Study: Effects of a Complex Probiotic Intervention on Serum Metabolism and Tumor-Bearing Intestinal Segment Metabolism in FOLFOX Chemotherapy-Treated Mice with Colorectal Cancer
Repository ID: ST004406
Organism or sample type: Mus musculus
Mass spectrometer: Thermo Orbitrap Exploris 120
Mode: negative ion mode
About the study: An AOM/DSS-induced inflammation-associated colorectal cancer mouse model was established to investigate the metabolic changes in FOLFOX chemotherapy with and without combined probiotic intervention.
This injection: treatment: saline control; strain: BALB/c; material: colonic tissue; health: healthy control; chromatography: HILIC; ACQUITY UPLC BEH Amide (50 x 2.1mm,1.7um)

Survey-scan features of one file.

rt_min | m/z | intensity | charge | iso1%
3.33 | 337.235 | 2.4e5 | - | -
3.33 | 792.480 | 2.1e5 | - | -
3.33 | 363.250 | 2.1e5 | - | -
3.33 | 758.476 | 2.0e5 | - | -
3.33 | 534.491 | 1.5e5 | - | -
3.34 | 364.058 | 1.4e6 | - | -
3.34 | 446.061 | 1.3e6 | - | -
3.34 | 119.016 | 1.1e6 | - | -
3.34 | 179.037 | 9.7e5 | - | -
3.34 | 282.056 | 9.6e5 | - | -
3.34 | 152.044 | 7.9e5 | - | -
3.34 | 482.034 | 7.2e5 | - | -
3.34 | 233.085 | 6.0e5 | - | -
3.34 | 528.064 | 5.7e5 | - | -
3.34 | 752.005 | 5.7e5 | - | -
3.34 | 668.021 | 4.9e5 | - | -
3.34 | 592.485 | 4.6e5 | - | -
3.34 | 581.493 | 3.7e5 | - | -
3.34 | 810.463 | 3.6e5 | - | -
3.34 | 88.044 | 3.5e5 | - | -
3.34 | 670.001 | 3.3e5 | - | -
3.34 | 159.029 | 3.3e5 | - | -
3.34 | 400.031 | 3.2e5 | - | -
3.34 | 586.018 | 3.0e5 | - | -
3.34 | 166.983 | 2.4e5 | - | -
3.34 | 546.472 | 2.4e5 | - | -
3.34 | 237.061 | 2.1e5 | - | -
3.34 | 198.049 | 2.1e5 | - | -
3.34 | 645.468 | 1.9e5 | - | -
3.34 | 686.469 | 1.9e5 | - | -
3.34 | 138.987 | 1.6e5 | - | -
3.35 | 180.990 | 1.9e6 | - | -
3.35 | 231.026 | 1.5e6 | - | -
3.35 | 331.042 | 1.4e6 | - | -
3.35 | 172.957 | 1.2e6 | - | -
3.35 | 259.090 | 1.2e6 | - | -
3.35 | 87.008 | 1.0e6 | - | -
3.35 | 155.001 | 9.9e5 | - | -
3.35 | 285.048 | 4.1e5 | - | -
3.35 | 196.993 | 4.1e5 | - | -
3.35 | 190.035 | 4.1e5 | - | -
3.35 | 94.980 | 4.0e5 | - | -
3.35 | 634.476 | 3.2e5 | - | -
3.35 | 551.484 | 2.6e5 | - | -
3.35 | 763.958 | 2.3e5 | - | -
3.35 | 722.949 | 2.1e5 | - | -
3.35 | 468.043 | 2.1e5 | - | -
3.35 | 233.029 | 2.1e5 | - | -
3.35 | 604.465 | 1.8e5 | - | -
3.35 | 386.040 | 1.7e5 | - | -
3.35 | 102.019 | 1.7e5 | - | -
3.35 | 593.474 | 1.6e5 | - | -
3.35 | 734.437 | 1.6e5 | - | -
3.35 | 687.458 | 1.6e5 | - | -
3.36 | 191.066 | 1.5e6 | - | -
3.36 | 165.040 | 1.1e6 | - | -
3.36 | 281.107 | 8.9e5 | - | -
3.36 | 606.968 | 8.9e5 | - | -
3.36 | 154.947 | 8.8e5 | - | -
3.36 | 191.019 | 8.1e5 | - | -
3.36 | 639.953 | 7.5e5 | - | -
3.36 | 155.020 | 7.3e5 | - | -
3.36 | 75.008 | 7.2e5 | - | -
3.36 | 254.006 | 6.6e5 | - | -
3.36 | 173.008 | 5.7e5 | - | -
3.36 | 122.022 | 4.8e5 | - | -
3.36 | 154.036 | 4.5e5 | - | -
3.36 | 147.029 | 4.2e5 | - | -
3.36 | 692.936 | 4.1e5 | - | -
3.36 | 199.000 | 4.0e5 | - | -
3.36 | 411.989 | 3.9e5 | - | -
3.36 | 802.951 | 3.4e5 | - | -
3.36 | 158.043 | 2.7e5 | - | -
3.36 | 566.468 | 2.3e5 | - | -
3.36 | 163.024 | 2.0e5 | - | -
3.36 | 208.985 | 2.0e5 | - | -
3.38 | 545.970 | 8.3e5 | - | -
3.38 | 868.922 | 3.9e5 | - | -
3.38 | 700.953 | 2.7e5 | - | -
3.38 | 671.931 | 2.6e5 | - | -
3.38 | 116.928 | 2.4e5 | - | -
3.38 | 660.452 | 1.8e5 | - | -
3.38 | 72.993 | 1.8e5 | - | -
3.38 | 693.435 | 1.7e5 | - | -
3.39 | 220.118 | 1.4e6 | - | -
3.39 | 131.046 | 5.8e5 | - | -
3.39 | 577.946 | 4.6e5 | - | -
3.39 | 146.082 | 4.3e5 | - | -
3.39 | 429.036 | 3.6e5 | - | -
3.39 | 131.034 | 3.2e5 | - | -
3.39 | 347.032 | 3.2e5 | - | -
3.39 | 654.093 | 2.2e5 | - | -
3.40 | 141.010 | 1.5e6 | - | -
3.40 | 85.029 | 7.1e5 | - | -
3.40 | 581.912 | 2.4e5 | - | -
3.40 | 540.911 | 2.3e5 | - | -
3.40 | 112.985 | 2.1e5 | - | -
3.40 | 646.874 | 1.4e5 | - | -
3.41 | 450.978 | 1.5e6 | 1 | 11
3.41 | 368.975 | 1.0e6 | 1 | 9
